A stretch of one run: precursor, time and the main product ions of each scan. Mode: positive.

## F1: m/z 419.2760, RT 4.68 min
mz_values = [171.134,207.098,221.075,223.015,228.109,228.141,233.109,246.148,262.116,265.092,279.110,289.151,301.224,327.175,341.257,343.215,361.200,385.230,387.035,399.244,403.898,417.119,417.237,417.274]
intensity_values = [0.323,0.413,0.290,0.213,0.355,0.219,0.316,0.407,0.329,0.323,0.387,0.258,0.232,0.271,0.348,0.116,0.258,0.232,0.258,0.258,0.232,0.323,1.000,0.239]

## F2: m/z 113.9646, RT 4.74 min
mz_values = [113.965,114.088]
intensity_values = [1.000,0.419]

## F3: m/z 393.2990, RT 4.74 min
mz_values = [123.046,127.892,149.022,183.097,195.101,239.851,247.127,255.138,256.190,279.149,293.195,327.166,333.203,346.182,347.193,347.262,355.181,359.267,368.917,372.180,373.214,376.916,391.190,391.228,393.298]
intensity_values = [0.212,0.049,0.122,0.149,0.133,0.147,0.152,0.098,0.117,0.106,0.182,0.139,0.136,0.117,0.152,0.152,0.090,0.095,0.098,0.136,0.046,0.117,0.174,0.120,1.000]

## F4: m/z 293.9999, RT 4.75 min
mz_values = [124.097,125.096,135.118,207.981,211.068,212.033,223.978,234.102,234.156,235.052,241.192,245.220,249.004,250.974,251.972,252.978,259.164,259.211,269.986,277.208]
intensity_values = [0.265,0.160,0.377,0.272,0.163,0.116,0.105,0.126,0.201,0.170,0.211,0.088,0.228,0.282,0.292,1.000,0.139,0.211,0.167,0.201]

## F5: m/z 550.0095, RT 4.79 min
mz_values = [115.955,125.087,204.955,225.926,226.879,229.915,244.178,246.933,251.124,291.155,295.154,303.203,305.133,317.934,321.926,331.210,372.248,387.216,429.155,474.973,477.284,489.480,510.974,515.025,526.995,547.310,547.348,548.376]
intensity_values = [0.500,0.438,0.569,0.446,0.592,0.623,0.769,0.431,0.469,0.923,0.438,0.500,0.516,0.554,0.554,0.492,0.623,0.669,0.600,0.516,0.492,0.446,0.546,0.500,0.954,0.969,1.000,0.577]

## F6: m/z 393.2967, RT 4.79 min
mz_values = [109.099,110.081,111.079,149.017,159.108,167.111,189.084,209.157,215.041,222.116,257.022,257.083,295.219,304.194,327.153,331.193,335.183,347.178,359.252,365.202,367.202,375.093,377.258,391.225,393.295]
intensity_values = [0.056,0.020,0.108,0.059,0.018,0.075,0.073,0.042,0.053,0.110,0.053,0.057,0.053,0.050,0.064,0.067,0.060,0.077,0.050,0.095,0.106,0.066,0.088,0.031,1.000]

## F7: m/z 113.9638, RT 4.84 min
mz_values = [93.952,102.948,108.961,113.963]
intensity_values = [0.383,0.228,0.192,1.000]

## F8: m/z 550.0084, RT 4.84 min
mz_values = [133.966,134.968,173.079,175.119,177.054,217.145,250.914,254.970,280.157,319.220,331.179,333.160,337.108,340.924,342.918,349.205,356.265,362.271,373.215,375.882,387.240,419.992,456.346,471.029,508.085,513.349,547.307,548.387]
intensity_values = [0.577,0.488,0.781,0.610,0.618,0.455,0.553,0.488,0.464,0.512,0.415,0.407,1.000,0.512,0.464,0.488,0.529,0.561,0.724,0.415,0.464,0.407,0.545,0.415,0.415,0.439,0.634,0.594]

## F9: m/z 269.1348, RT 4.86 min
mz_values = [134.966,137.133,144.959,157.125,209.077,229.217,233.223,247.152,249.182,267.150,269.134]
intensity_values = [0.066,0.049,0.024,0.045,0.053,0.100,0.062,0.047,0.018,0.081,1.000]

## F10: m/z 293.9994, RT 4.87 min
mz_values = [95.051,97.063,107.082,120.087,126.065,149.129,159.115,161.130,167.103,177.163,178.156,195.171,197.106,199.143,208.902,215.178,230.143,231.089,241.185,247.090,251.970,252.973,258.193,259.210,270.982,272.955,277.214,278.219]
intensity_values = [0.359,0.216,0.196,0.160,0.212,0.245,0.248,0.222,0.183,0.997,0.255,0.333,0.177,0.258,0.225,0.141,0.150,0.127,0.252,0.183,0.216,1.000,0.134,0.356,0.219,0.147,0.399,0.186]

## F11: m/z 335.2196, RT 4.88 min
mz_values = [121.027,125.099,149.062,170.967,207.069,207.988,211.109,221.120,222.114,223.075,251.965,252.973,258.160,293.135,293.180,297.018,299.230,312.117,317.204,329.205,331.230,333.164,333.200,333.219,335.217]
intensity_values = [0.026,0.020,0.019,0.022,0.009,0.013,0.023,0.022,0.018,0.015,0.009,0.025,0.024,0.022,0.023,0.016,0.017,0.007,0.025,0.015,0.025,0.022,0.022,0.019,1.000]

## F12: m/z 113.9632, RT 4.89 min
mz_values = [91.923]
intensity_values = [1.000]

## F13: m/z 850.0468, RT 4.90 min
mz_values = [160.024,186.086,227.925,232.923,236.957,245.932,246.933,248.922,297.937,317.934,319.926,411.934,412.917,460.973,503.972,543.967,563.958,564.974,566.956,655.997,675.984,677.982,743.169,808.000,809.003,809.958,810.006,850.045]
intensity_values = [0.053,0.032,0.037,0.035,0.048,0.032,0.039,0.039,0.054,0.064,0.065,0.038,0.033,0.034,0.032,0.033,0.054,0.037,0.038,0.040,0.107,0.053,0.038,1.000,0.200,0.049,0.032,0.310]

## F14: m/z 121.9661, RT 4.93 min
mz_values = [121.966,122.062]
intensity_values = [1.000,0.128]

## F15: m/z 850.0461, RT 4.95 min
mz_values = [165.939,174.996,225.943,227.926,235.094,245.937,248.921,285.019,299.057,299.926,319.931,339.953,359.940,411.928,431.947,452.035,471.978,543.958,569.222,655.976,675.971,676.997,694.996,808.008,809.014,809.998,847.493,850.051]
intensity_values = [0.048,0.041,0.049,0.070,0.048,0.091,0.058,0.046,0.039,0.092,0.054,0.045,0.054,0.055,0.051,0.043,0.043,0.075,0.046,0.085,0.203,0.043,0.042,1.000,0.186,0.041,0.056,0.434]

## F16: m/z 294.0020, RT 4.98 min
mz_values = [142.091,149.092,173.132,175.142,178.167,193.121,193.156,195.176,208.981,221.047,221.082,233.065,233.079,246.974,250.974,251.973,252.974,255.135,259.223,268.984,269.946,277.223,279.840]
intensity_values = [0.221,0.116,0.180,0.255,0.225,0.202,0.221,0.285,0.536,0.232,0.225,0.109,0.135,0.318,0.476,1.000,0.820,0.251,0.262,0.150,0.232,0.247,0.045]

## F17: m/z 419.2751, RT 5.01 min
mz_values = [109.100,111.085,137.102,181.015,213.124,223.103,226.119,229.147,247.166,265.181,283.973,292.142,329.195,331.214,336.209,337.116,341.027,347.197,357.195,372.967,375.219,379.157,388.220,400.234,413.171,417.225,417.277,419.273]
intensity_values = [0.130,0.220,0.169,0.135,0.177,0.140,0.103,0.254,0.138,0.093,0.114,0.175,0.095,0.212,0.071,0.106,0.172,0.071,0.063,0.132,0.087,0.143,0.074,0.111,0.063,0.153,0.177,1.000]

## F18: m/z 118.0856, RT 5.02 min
mz_values = [97.947,98.952,99.946,118.088]
intensity_values = [0.068,0.116,0.084,1.000]

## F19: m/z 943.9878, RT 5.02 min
mz_values = [222.969,241.109,259.070,267.158,284.984,314.933,335.222,353.158,419.017,435.213,437.187,501.194,528.121,531.238,544.323,579.168,594.224,617.190,648.281,649.085,699.066,705.310,737.407,745.528,803.076,905.264,921.099,943.983]
intensity_values = [0.072,0.147,0.138,0.143,0.098,0.082,0.077,0.166,0.154,0.061,0.056,0.126,0.058,0.122,0.124,0.091,0.077,0.049,0.091,0.065,0.133,0.115,0.107,0.058,0.100,0.068,0.098,1.000]

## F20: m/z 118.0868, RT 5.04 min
mz_values = [118.042,118.085]
intensity_values = [0.251,1.000]

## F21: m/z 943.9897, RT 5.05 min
mz_values = [172.075,181.084,226.079,240.035,270.176,293.017,309.160,337.111,373.229,385.857,433.197,436.894,456.164,481.445,532.002,575.264,621.685,635.299,711.281,722.616,733.412,881.502,890.512,923.056,924.038,941.029,941.452,943.990]
intensity_values = [0.089,0.088,0.115,0.126,0.141,0.089,0.055,0.069,0.074,0.043,0.120,0.071,0.081,0.031,0.050,0.083,0.031,0.108,0.088,0.060,0.060,0.096,0.098,0.055,0.076,0.065,0.038,1.000]

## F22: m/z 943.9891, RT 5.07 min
mz_values = [235.170,336.006,447.237,451.236,453.210,456.214,462.987,491.273,503.286,544.853,577.260,648.420,708.997,727.109,747.194,783.808,841.086,870.137,899.013,922.008,926.045,941.498,941.581,944.000]
intensity_values = [0.050,0.044,0.036,0.095,0.044,0.069,0.048,0.109,0.081,0.068,0.054,0.062,0.081,0.044,0.054,0.063,0.041,0.091,0.040,0.029,0.025,0.070,0.058,1.000]

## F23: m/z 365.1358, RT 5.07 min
mz_values = [161.056,193.861,198.856,202.171,209.077,251.122,267.204,297.163,305.130,319.147,327.222,342.857,361.019,363.128,363.203,363.245]
intensity_values = [0.339,0.290,0.210,0.839,0.565,0.887,0.758,0.709,0.855,0.597,0.210,0.855,0.371,0.484,1.000,0.500]

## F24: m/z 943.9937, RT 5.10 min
mz_values = [147.112,187.110,219.111,279.086,315.158,331.220,341.129,363.218,416.265,436.211,437.200,471.137,533.336,547.304,556.031,562.976,601.027,642.131,694.104,713.119,940.458,942.265,943.989]
intensity_values = [0.020,0.089,0.086,0.037,0.083,0.073,0.091,0.062,0.066,0.078,0.084,0.030,0.069,0.049,0.061,0.110,0.057,0.071,0.067,0.037,0.034,0.062,1.000]

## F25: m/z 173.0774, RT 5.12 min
mz_values = [90.906,131.927,149.946,150.947,155.104,167.948,173.076]
intensity_values = [0.092,0.098,0.204,0.074,0.092,0.110,1.000]

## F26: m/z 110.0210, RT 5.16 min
mz_values = [91.055,98.515,100.953,107.519]
intensity_values = [0.224,1.000,0.227,0.241]

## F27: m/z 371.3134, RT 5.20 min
mz_values = [111.052,127.081,129.056,147.060,148.068,182.113,205.971,227.164,247.077,247.165,249.910,259.193,268.261,269.003,269.263,270.264,277.207,277.236,296.096,305.013,305.116,309.174,329.651,345.180,351.115,365.163,369.260,369.295]
intensity_values = [0.047,0.027,0.123,0.031,0.044,0.032,0.024,0.024,0.038,0.028,0.031,0.031,1.000,0.031,0.216,0.039,0.021,0.028,0.024,0.037,0.044,0.073,0.035,0.031,0.024,0.025,0.026,0.040]

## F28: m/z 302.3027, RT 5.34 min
mz_values = [105.032,238.832,263.133,283.191,284.177,285.055,287.008,302.301]
intensity_values = [0.103,0.115,0.103,0.101,0.123,0.135,0.077,1.000]

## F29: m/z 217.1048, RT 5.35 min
mz_values = [157.974,160.991,199.132,201.105,217.102]
intensity_values = [0.193,0.230,0.037,0.157,1.000]

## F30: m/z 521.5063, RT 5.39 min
mz_values = [95.018,104.108,123.042,184.070,193.121,217.146,232.919,239.097,241.140,247.167,305.100,309.205,327.041,333.210,342.917,360.179,369.170,378.233,383.209,389.223,418.268,445.254,501.351,503.341,519.023,519.252,519.280,519.328]
intensity_values = [0.176,0.363,0.255,0.431,0.180,0.300,0.251,0.214,0.221,0.229,0.243,0.183,0.183,0.169,0.183,0.307,0.232,0.416,0.232,0.206,0.262,0.202,0.243,0.221,0.202,0.337,0.375,1.000]

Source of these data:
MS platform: maXis
Study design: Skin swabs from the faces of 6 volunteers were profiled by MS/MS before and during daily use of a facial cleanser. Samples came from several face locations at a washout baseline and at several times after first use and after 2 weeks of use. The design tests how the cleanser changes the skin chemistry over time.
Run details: run type: blank
Dataset: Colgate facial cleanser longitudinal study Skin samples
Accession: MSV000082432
